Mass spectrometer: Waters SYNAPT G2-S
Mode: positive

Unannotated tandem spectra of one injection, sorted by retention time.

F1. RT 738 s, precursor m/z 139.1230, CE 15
139.123(9999); 109.075(4548); 52.978(3603); 98.961(2761); 127.154(1764); 115.054(1687); 109.080(912)

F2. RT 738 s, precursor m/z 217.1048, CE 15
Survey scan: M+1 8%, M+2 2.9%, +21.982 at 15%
122.061(9999); 200.100(9999); 173.104(8959); 129.063(8539); 123.058(8334); 162.089(8334); 176.112(7304); 136.095(7084); 193.041(7084); 133.078(5414); 106.065(4792); 175.098(4792); 94.029(3957); 122.082(3957); 199.030(3957); 89.039(3513); 128.048(3332); 146.060(3332); 163.099(3332); 93.006(3125); 135.093(3125); 176.117(3034); 128.062(2917)

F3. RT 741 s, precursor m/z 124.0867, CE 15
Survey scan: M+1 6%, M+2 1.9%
70.066(9999); 124.085(9330); 52.934(9066); 70.077(6889); 113.032(6445); 58.983(6220); 60.949(6220); 79.076(6220); 107.061(6220); 57.923(6166); 109.130(6157); 60.904(5732); 59.963(5556); 63.933(5556); 91.072(5331); 65.910(4887); 88.079(4887); 99.854(4665); 67.023(4443); 110.918(4443); 102.982(3977); 53.963(3886); 62.029(3654); 75.023(3332); 102.963(3332); 106.853(3332); 94.974(3110); 122.096(3110)

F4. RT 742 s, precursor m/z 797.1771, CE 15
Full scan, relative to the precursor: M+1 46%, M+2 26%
797.169(9999); 635.093(4074); 371.447(2734); 378.430(2137); 139.115(1988); 176.933(1938); 494.806(1938); 279.169(1839); 457.717(1789); 469.940(1789); 589.466(1789); 698.672(1689); 274.133(1640); 562.984(1640); 492.699(1590); 557.426(1540); 274.873(1492); 592.352(1492); 772.060(1492); 227.130(1442); 209.189(1391); 287.203(1391); 425.295(1391); 207.001(1341); 232.806(1293); 445.192(1293); 564.917(1293); 300.817(1193)

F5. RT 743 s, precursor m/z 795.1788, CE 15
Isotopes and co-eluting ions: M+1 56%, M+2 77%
795.172(9999); 334.065(1758); 479.276(1726); 624.463(1695); 537.487(1630); 249.910(1502); 525.591(1279); 258.896(1247); 498.327(1247); 524.466(1215); 343.255(1183); 519.422(1151); 523.479(1151); 614.828(1151); 352.835(991); 174.939(927); 378.874(927); 414.262(927); 313.271(831); 627.481(831); 748.780(831); 622.422(767); 139.914(735); 463.368(735); 681.690(735); 376.721(703); 768.538(703); 618.607(671)

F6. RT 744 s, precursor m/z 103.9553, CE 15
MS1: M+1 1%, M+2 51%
75.037(9999); 93.058(6474); 101.004(4150); 87.954(4130); 67.946(3852); 77.905(3237); 72.082(3083); 81.041(2929); 92.919(2929); 79.093(2619); 61.079(2466); 61.058(2312); 84.907(2312)

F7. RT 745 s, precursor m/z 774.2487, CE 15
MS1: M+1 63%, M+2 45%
355.068(9999); 341.018(6606); 266.998(6557); 281.050(5063); 356.068(3391); 357.065(3132); 207.032(2639); 429.085(2223); 371.098(1938); 371.111(1518); 649.042(1406); 268.001(1352); 343.015(1219); 373.100(1159); 445.122(1125); 542.126(884); 515.941(870); 356.077(817); 310.300(790); 267.995(738); 268.996(737); 299.061(727); 652.114(656); 430.087(643); 396.243(589); 417.036(576); 197.103(562); 342.014(562)

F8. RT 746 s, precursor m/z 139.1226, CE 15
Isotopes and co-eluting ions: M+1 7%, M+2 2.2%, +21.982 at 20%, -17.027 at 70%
109.076(9999); 111.092(8334)

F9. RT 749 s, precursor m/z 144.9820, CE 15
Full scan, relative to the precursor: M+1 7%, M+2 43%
103.955(9999); 111.048(2976); 130.062(2612); 105.955(2463); 119.073(1814); 107.062(1742); 128.048(1742); 118.066(1669); 131.061(1597); 104.047(1378); 64.929(1295); 62.927(1161); 144.983(1088)

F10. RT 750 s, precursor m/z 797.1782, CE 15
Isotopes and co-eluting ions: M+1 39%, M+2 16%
662.318(9999); 797.184(7942); 298.918(6720); 476.954(6066); 613.642(5574); 449.285(5245); 492.361(4920); 296.145(4754); 537.483(4591); 190.913(4428); 226.948(4428); 687.539(4428); 564.990(3933); 106.952(3770); 128.100(3718); 473.835(3608); 538.483(3608); 606.150(3608); 795.179(3608); 120.988(3443); 491.724(3443); 526.387(3279); 569.454(3279); 699.545(3279); 204.137(3114); 495.417(3114); 624.484(3114); 220.941(2952)

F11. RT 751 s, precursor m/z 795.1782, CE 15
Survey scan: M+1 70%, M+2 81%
795.184(9999); 333.150(8469); 522.652(7638); 458.000(6668); 173.130(6529); 781.092(5970); 122.927(5965); 659.622(5831); 540.695(5138); 271.050(4584); 344.973(4304); 597.892(4027); 751.480(3888); 265.961(3750); 549.436(3611); 768.052(3472); 536.473(3334); 590.714(3334); 227.200(3195); 535.469(3195); 759.505(3195); 225.991(2638); 523.329(2638); 549.493(2638); 193.013(2500); 364.180(2500); 454.919(2500); 486.668(2500)

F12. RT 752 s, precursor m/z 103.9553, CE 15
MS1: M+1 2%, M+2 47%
65.943(9999); 86.886(7797); 100.006(6777); 93.013(6611); 82.092(4406); 50.062(4357); 68.040(4238); 53.971(4067); 72.988(4067); 52.038(3899); 52.068(3728); 84.114(3728); 95.120(3559); 92.931(3520); 84.085(3388); 78.945(3366); 54.016(3220); 67.881(3220); 92.087(3220); 52.959(3171); 58.054(3051); 95.870(3051); 100.053(2881); 58.968(2712); 74.911(2712); 93.105(2712); 55.020(2541); 73.045(2541)

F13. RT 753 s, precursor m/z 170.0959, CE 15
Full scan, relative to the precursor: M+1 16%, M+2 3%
170.098(9999); 144.083(3322); 156.083(2438); 93.056(1163); 95.061(1024); 143.915(942); 145.084(942); 143.073(831)

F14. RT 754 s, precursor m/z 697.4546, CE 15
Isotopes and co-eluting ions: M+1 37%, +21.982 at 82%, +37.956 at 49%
363.171(9999); 363.160(4753); 307.110(4572); 413.279(3889); 311.293(3205); 251.049(2942); 498.181(2732); 527.352(2259); 688.314(2207); 119.008(2154); 274.122(2102); 419.230(1997); 455.194(1997); 255.230(1892); 397.870(1839); 476.423(1839); 679.617(1733); 253.050(1681); 243.199(1576); 308.113(1576); 310.290(1523); 426.333(1471); 688.005(1471); 363.656(1418); 364.170(1412); 553.516(1366); 662.123(1313); 331.178(1261)

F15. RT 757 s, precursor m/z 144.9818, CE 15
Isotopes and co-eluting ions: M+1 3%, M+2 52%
103.955(9999); 105.954(3086); 98.095(3027); 115.053(2678); 62.930(1921); 131.075(1455); 107.059(931); 119.086(815)

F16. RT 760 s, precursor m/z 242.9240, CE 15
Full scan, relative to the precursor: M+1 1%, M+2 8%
165.103(9999); 225.138(8080); 107.061(7397); 204.123(6303); 122.082(5615); 124.089(5615); 175.053(5615); 187.091(5615); 176.117(5341); 203.073(5205); 189.070(5068); 177.054(4658); 228.126(4658); 182.101(4521); 214.142(4245); 145.076(4108); 189.092(4108); 116.048(3835); 160.075(3835); 146.105(3562); 199.107(3474); 152.063(3425); 228.089(3425); 147.090(3152); 162.089(3152); 216.149(3152); 214.131(2876); 171.078(2859)

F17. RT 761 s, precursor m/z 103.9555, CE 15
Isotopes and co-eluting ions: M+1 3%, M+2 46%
99.131(9999); 90.033(9555); 99.097(9110); 57.046(7997); 80.883(7778); 88.062(7333); 96.028(6816); 93.937(6220); 74.058(6000); 97.059(5746); 60.994(5556); 55.941(5331); 88.907(4887); 53.034(4665); 61.993(4443); 73.929(4221); 88.914(3935); 55.956(3554); 69.021(3554); 58.890(3496); 75.922(3332); 86.979(3332); 95.034(3332); 58.961(3110); 92.087(3110)

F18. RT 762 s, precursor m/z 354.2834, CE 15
266.997(9999); 116.063(9091); 182.037(8910); 163.087(7817); 108.015(6547); 103.075(5820); 267.151(5092); 259.097(4726); 268.976(4726); 216.148(4362); 233.140(4362); 117.055(3999); 337.741(3999); 264.236(3635); 191.118(3454); 184.086(3274); 137.131(3091); 207.195(3091); 245.029(3091); 213.111(3049); 112.961(2910); 220.070(2727); 312.164(2727); 292.946(2546)

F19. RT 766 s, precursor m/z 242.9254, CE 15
200.114(9999); 170.072(8305); 232.954(8305); 146.070(7846); 185.104(6152); 147.088(5229); 187.094(5078); 225.072(5078); 185.116(4921); 119.083(4604); 162.103(4460); 204.186(4306); 168.076(4299); 172.109(4152); 144.062(3999); 202.107(3999); 226.137(3999); 211.058(3845); 130.065(3691); 184.087(3537); 184.998(3537); 151.110(3510); 170.079(3383); 217.117(3383); 212.093(3230); 203.129(3191); 228.145(3076); 201.048(3069)

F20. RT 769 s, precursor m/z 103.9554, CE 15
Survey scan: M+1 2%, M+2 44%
63.959(9999); 69.928(8305); 76.051(5590); 99.107(5424); 88.883(4882); 102.002(4575); 77.925(4523); 61.089(3728); 98.046(3728); 82.957(3559); 50.071(3220); 97.033(3220); 99.922(3051); 51.995(2881); 91.865(2373)

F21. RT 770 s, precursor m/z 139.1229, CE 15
139.126(9999); 109.062(9345); 123.066(7878); 123.091(4847); 120.080(4544); 69.044(4242); 111.092(4242)

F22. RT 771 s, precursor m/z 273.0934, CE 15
204.005(9999); 188.081(9388); 147.094(9182); 177.053(8976); 137.106(8571); 190.117(7753); 149.107(7348); 174.127(7348); 189.103(7142); 230.197(6325); 125.080(6119); 233.109(6119); 206.153(5714); 175.088(5305); 176.080(5305); 203.110(5305); 190.061(4897); 213.114(4897); 119.061(4694); 131.084(4694); 192.082(4488); 130.064(4285); 189.114(4285); 202.146(4285); 255.089(4080); 204.127(4044); 156.081(3877); 257.235(3877)

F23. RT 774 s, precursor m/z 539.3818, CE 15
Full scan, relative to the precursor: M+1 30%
454.657(9999); 337.829(8334); 268.851(7778); 284.267(7778); 285.047(7778); 329.960(7778); 328.968(6479); 171.077(6293); 200.846(6098); 496.816(5927); 169.900(5556); 418.030(5556); 380.122(5000); 420.278(5000); 223.080(4443); 267.022(4260); 283.052(4260); 451.225(4260); 501.393(4260); 252.748(4240); 148.063(4074); 221.085(4074); 269.174(3703); 466.836(3703); 113.060(3518); 428.298(3518); 194.070(3147); 286.059(3147)

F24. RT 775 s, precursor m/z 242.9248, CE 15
150.103(9999); 115.052(8725); 157.076(7270); 67.028(6728); 82.051(5820); 132.079(5634); 188.099(5258); 132.069(5092); 195.063(5092); 131.063(5082); 188.120(4726); 217.079(4726); 146.082(4545); 127.051(4362); 159.010(4182); 178.078(3999); 214.093(3999); 175.109(3818); 146.098(3454); 163.097(3454); 173.106(3454); 176.118(3454); 212.975(3454); 204.111(3088); 134.060(2910); 155.058(2910); 201.120(2910); 141.032(2727)

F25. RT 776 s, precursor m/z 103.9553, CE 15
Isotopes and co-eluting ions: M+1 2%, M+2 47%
92.930(9999); 97.952(7929); 71.954(7411); 57.002(6552); 64.966(5688); 100.029(5688); 54.028(5346); 71.066(5000); 85.070(4826); 74.948(4482); 92.049(4482); 63.975(4104); 78.002(3889); 90.870(3610); 79.969(3447); 61.000(3393); 75.926(3276); 96.126(3276); 98.876(3276); 76.036(3103); 87.937(2866); 83.995(2759); 53.054(2585); 53.927(2413); 60.018(2413); 70.023(2413); 90.982(2413)

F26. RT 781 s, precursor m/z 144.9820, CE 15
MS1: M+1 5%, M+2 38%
103.956(9999); 105.951(6235); 105.955(3283); 105.044(3200); 98.096(2959); 62.928(1669); 106.064(1600); 121.077(1520); 132.046(1520)

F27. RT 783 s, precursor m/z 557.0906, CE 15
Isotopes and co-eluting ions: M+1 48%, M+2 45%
507.591(9999); 426.816(8412); 200.863(7904); 217.841(6030); 218.831(5395); 359.275(5395); 557.094(5239); 204.063(4919); 349.090(4284); 462.543(4126); 473.319(4126); 294.129(3650); 299.182(3650); 199.165(3625); 90.975(3491); 479.139(3491); 541.931(3332); 489.231(3174); 511.092(3174); 82.942(3117); 229.147(3015); 284.824(3015); 436.133(3015); 550.622(2697); 142.946(2668); 150.871(2539); 269.248(2539); 278.917(2539)

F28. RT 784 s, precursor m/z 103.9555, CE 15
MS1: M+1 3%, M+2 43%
91.108(9999); 92.068(6957); 51.046(5219); 75.018(4638); 70.992(4492); 70.064(4453); 94.941(4348); 58.987(4043); 72.040(3623); 88.120(3332); 82.914(3322); 75.876(3313); 55.042(3264); 81.068(3171); 59.949(2754); 61.909(2754); 74.050(2754); 78.941(2319); 53.904(2174); 62.940(2174); 77.908(2168); 63.013(2029)

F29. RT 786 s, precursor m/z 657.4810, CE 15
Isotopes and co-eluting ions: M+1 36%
657.486(9999); 589.478(2213); 383.275(2103); 178.083(1881); 537.560(1660); 524.480(1328); 495.426(1218); 326.282(1180); 590.572(1180); 135.119(1106); 385.175(1106); 605.462(1070); 618.568(1070); 437.178(1033); 597.316(996); 604.370(996); 526.469(959); 544.376(959); 59.048(944); 598.887(886); 593.658(812); 452.731(774); 643.555(774); 440.812(701); 518.386(701); 274.956(664); 602.633(664); 112.896(627)

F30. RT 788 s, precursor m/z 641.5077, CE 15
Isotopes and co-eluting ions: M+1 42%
641.506(9999); 556.332(489); 519.733(470); 179.024(336); 574.522(336); 267.803(327); 232.809(307); 136.945(298); 256.231(298); 371.018(298); 313.007(288); 227.179(250); 250.972(250); 269.252(230); 247.202(202); 355.237(192); 368.219(192); 241.158(182); 416.254(182); 517.861(182); 568.077(182); 311.293(173); 632.479(173); 114.896(170); 579.440(154); 106.949(144); 143.088(134)

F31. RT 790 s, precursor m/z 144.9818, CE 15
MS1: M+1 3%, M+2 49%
105.954(9999); 103.956(8368); 120.078(2964); 131.060(2444); 104.958(1999); 102.030(1704); 114.038(1704); 62.929(1111)

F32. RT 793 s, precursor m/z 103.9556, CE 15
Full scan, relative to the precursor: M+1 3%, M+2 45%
74.952(9999); 65.081(6293); 58.041(5927); 94.054(5556); 99.887(5371); 96.932(4814); 68.923(4260); 88.112(4260); 93.903(4260); 98.109(4257); 55.939(4074); 81.881(4074); 60.988(3889); 98.989(3889); 61.943(3703); 62.035(3518); 62.041(3518); 77.916(3147); 78.881(3147); 72.950(2964); 86.123(2964); 87.122(2912); 58.907(2778); 63.903(2778); 69.996(2778); 73.057(2778); 79.072(2778); 92.037(2778)

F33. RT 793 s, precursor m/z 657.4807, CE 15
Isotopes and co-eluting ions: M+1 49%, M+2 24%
657.486(9999); 496.159(4458); 480.501(3672); 588.191(3474); 233.982(3410); 615.327(3213); 404.859(2951); 520.954(2885); 562.989(2885); 657.474(2700); 307.984(2688); 65.040(2622); 95.048(2622); 112.895(2622); 302.925(2556); 322.969(2425); 526.204(2425); 395.874(2164); 465.072(2164); 463.356(2032); 216.921(1966); 349.007(1966); 414.930(1966); 613.779(1966); 651.185(1966); 521.671(1902); 639.600(1902); 421.086(1836)

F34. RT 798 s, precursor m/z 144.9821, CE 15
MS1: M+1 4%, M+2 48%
105.954(9999); 103.954(9521); 56.075(3098); 136.002(2470); 122.143(2290); 100.888(2110); 95.096(2021); 100.938(1975); 66.900(1841); 127.133(1706); 91.074(1661); 128.090(1661); 137.844(1661); 51.041(1572); 122.906(1527); 66.911(1520); 58.893(1482); 78.901(1482); 136.910(1482); 107.074(1477); 56.891(1437); 77.978(1437); 85.950(1437); 110.023(1437); 121.145(1437); 62.089(1393); 132.073(1302); 138.888(1302)

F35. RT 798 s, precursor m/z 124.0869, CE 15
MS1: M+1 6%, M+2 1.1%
124.084(9999); 53.952(5297); 85.050(4460); 57.018(2044); 115.997(1858); 97.074(1765); 83.885(1487)

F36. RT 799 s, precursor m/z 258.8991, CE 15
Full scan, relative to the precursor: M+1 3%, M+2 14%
201.112(9999); 123.082(9773); 176.092(9773); 121.087(9329); 140.163(7996); 124.923(7108); 199.074(7108); 145.073(6442); 202.160(6442); 203.151(6442); 202.142(6219); 219.158(5997); 144.063(5553); 179.107(5331); 164.104(5327); 136.102(5109); 162.169(4887); 233.104(4887); 109.051(4665); 215.116(4393); 135.092(3998); 150.103(3998); 109.065(3776); 196.106(3554); 193.191(3332); 107.114(3110); 121.075(3110)

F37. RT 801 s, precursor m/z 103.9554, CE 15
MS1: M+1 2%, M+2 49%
55.023(9999); 69.046(9999); 86.092(9999); 95.101(8422); 69.074(7895); 100.080(7543); 100.873(7543); 52.080(6840); 79.976(6840); 84.086(6664); 87.050(6308); 83.037(5966); 57.895(5932); 91.952(5615); 100.958(5615); 101.057(5439); 82.001(5395); 86.075(5263); 95.958(5263); 63.956(5087); 101.992(5087); 61.951(4692); 63.948(4560); 80.013(4560); 91.973(4384); 55.006(4211); 88.908(4211); 95.035(4211)

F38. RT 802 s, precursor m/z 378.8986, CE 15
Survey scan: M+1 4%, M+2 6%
362.172(9999); 245.051(7856); 232.077(7001); 296.037(6713); 362.058(6284); 324.987(5859); 276.102(5429); 315.157(5141); 187.092(4428); 247.079(4284); 337.176(4284); 361.181(4143); 188.084(3999); 255.126(3857); 180.887(3427); 291.129(3286); 341.014(3257); 256.035(2998); 341.053(2856); 341.023(2829); 223.123(2715); 214.766(2571); 258.031(2571); 151.070(2541); 173.082(2380); 76.055(2285); 336.197(2142); 109.961(1999)

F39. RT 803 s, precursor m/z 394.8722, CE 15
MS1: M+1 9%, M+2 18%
357.141(9999); 125.091(9355); 126.060(8066); 139.042(6772); 299.270(6288); 113.071(5644); 212.218(4995); 232.123(4838); 271.165(4838); 244.096(4677); 335.089(4516); 188.046(4355); 190.099(4355); 290.141(4355); 132.079(3708); 124.088(3672); 188.795(3547); 326.968(3547); 240.228(3225); 359.807(3225); 136.074(3064); 336.156(3064); 254.143(2903); 295.166(2903); 336.186(2903); 127.086(2888); 106.951(2741); 213.115(2741)

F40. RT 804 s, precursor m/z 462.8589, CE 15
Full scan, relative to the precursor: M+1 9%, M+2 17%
122.925(9999); 190.910(4411); 174.936(4174); 407.238(2942); 310.153(2470); 256.014(2235); 174.942(2082); 350.217(1999); 340.192(1882); 90.978(1824); 347.083(1705); 299.068(1588); 176.934(1471); 453.720(1471); 124.925(1294); 59.028(1235); 126.921(1235); 256.851(1235); 454.841(1235); 215.095(1177); 278.139(1177); 360.209(1177); 64.884(1155); 261.862(1117); 382.144(1117); 444.197(1117); 172.086(1059); 340.228(1000)

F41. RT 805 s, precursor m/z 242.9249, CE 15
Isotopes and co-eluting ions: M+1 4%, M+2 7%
123.925(9999); 184.200(9198); 206.160(6899); 136.052(6699); 75.088(5400); 68.956(5185); 179.093(5097); 146.997(4699); 135.113(4599); 230.153(4599); 143.060(4499); 200.116(4499); 78.979(4399); 233.044(4399); 163.828(4299); 180.983(4299); 156.064(4199); 116.890(3999); 120.911(3999); 185.094(3999); 228.907(3999); 50.029(3899); 53.949(3899); 65.998(3899); 161.074(3899); 188.081(3899); 188.808(3899); 190.776(3899)

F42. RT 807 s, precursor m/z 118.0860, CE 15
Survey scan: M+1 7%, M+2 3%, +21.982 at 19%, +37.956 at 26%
86.192(9999); 88.869(2800)

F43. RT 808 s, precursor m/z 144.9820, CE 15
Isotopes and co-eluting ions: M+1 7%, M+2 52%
102.954(9999); 105.954(7978); 116.049(4123); 103.953(3752); 103.958(2221); 63.928(1599); 101.957(1262)

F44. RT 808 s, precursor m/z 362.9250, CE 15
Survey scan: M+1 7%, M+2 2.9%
264.862(9999); 175.894(8940); 116.932(8114); 108.905(7978); 203.860(7880); 238.863(6469); 196.853(6118); 252.795(6000); 171.944(5410); 220.875(5063); 192.878(4941); 134.935(4794); 239.868(4587); 238.882(4497); 78.984(4470); 346.172(4353); 351.688(4353); 270.852(4235); 207.860(4116); 134.945(4111); 140.915(4023); 120.953(3991); 232.854(3881); 250.896(3881); 242.822(3764); 254.994(3764); 351.738(3764); 146.927(3647)

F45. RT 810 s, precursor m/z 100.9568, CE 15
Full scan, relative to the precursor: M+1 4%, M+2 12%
80.216(9999); 92.573(7280); 80.069(6078); 56.832(5200)

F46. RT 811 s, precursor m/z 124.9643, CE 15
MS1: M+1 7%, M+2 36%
118.970(9999); 75.314(4995); 67.128(4545)

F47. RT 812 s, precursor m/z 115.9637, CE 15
58.881(9999)

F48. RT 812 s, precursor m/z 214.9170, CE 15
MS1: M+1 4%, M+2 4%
133.928(9999); 174.099(8837); 132.954(8568); 158.926(7904); 163.033(7904); 128.911(6513); 93.973(6450); 143.003(5580); 175.918(5580); 142.079(5117); 132.054(4882); 138.971(4650); 148.966(4631); 158.075(4419); 118.922(4187); 134.936(3952); 153.156(3654); 125.953(3488); 136.041(3488); 105.941(3257)

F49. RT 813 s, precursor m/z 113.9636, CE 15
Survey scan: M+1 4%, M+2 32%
84.109(9999); 93.057(8603); 63.028(8461); 53.041(7973); 72.955(7480); 98.882(7411); 77.996(6782); 52.027(6435); 50.968(5873); 57.007(5805); 66.917(5732); 74.987(5732); 72.876(4895); 50.903(4265); 112.053(4196); 65.962(4055); 92.105(3427); 64.920(3217); 52.020(2517); 90.944(2517); 110.073(2378); 52.980(2307); 89.119(2098); 107.021(2027); 77.005(1888); 91.943(1817); 90.961(1748); 55.954(1730)

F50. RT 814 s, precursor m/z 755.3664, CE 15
751.617(9999); 221.075(9203); 741.603(7934); 102.054(7460); 709.997(7299); 743.884(7065); 197.134(6825); 710.673(6664); 700.534(6586); 716.359(6474); 574.616(6113); 388.392(5634); 84.045(5317); 678.353(5161); 689.367(5000); 84.080(4919); 343.032(4841); 704.673(4682); 740.835(4682); 671.986(4602); 601.416(4523); 281.010(4365); 734.389(4365); 129.065(4284); 714.750(4206); 619.280(4126); 176.086(4047); 231.064(4047)

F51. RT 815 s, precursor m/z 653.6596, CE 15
339.071(9999); 621.839(7426); 638.490(7226); 640.891(7128); 129.103(6230); 529.182(5644); 441.258(5444); 633.347(5444); 547.092(5048); 358.776(4851); 567.680(4851); 640.662(4753); 167.092(4555); 635.117(4455); 441.140(4157); 444.899(4157); 591.114(4157); 625.289(4157); 518.720(4060); 180.096(3862); 565.764(3862); 270.797(3762); 502.767(3762); 489.144(3664); 123.066(3564); 557.236(3464); 390.750(3266); 459.250(3266)
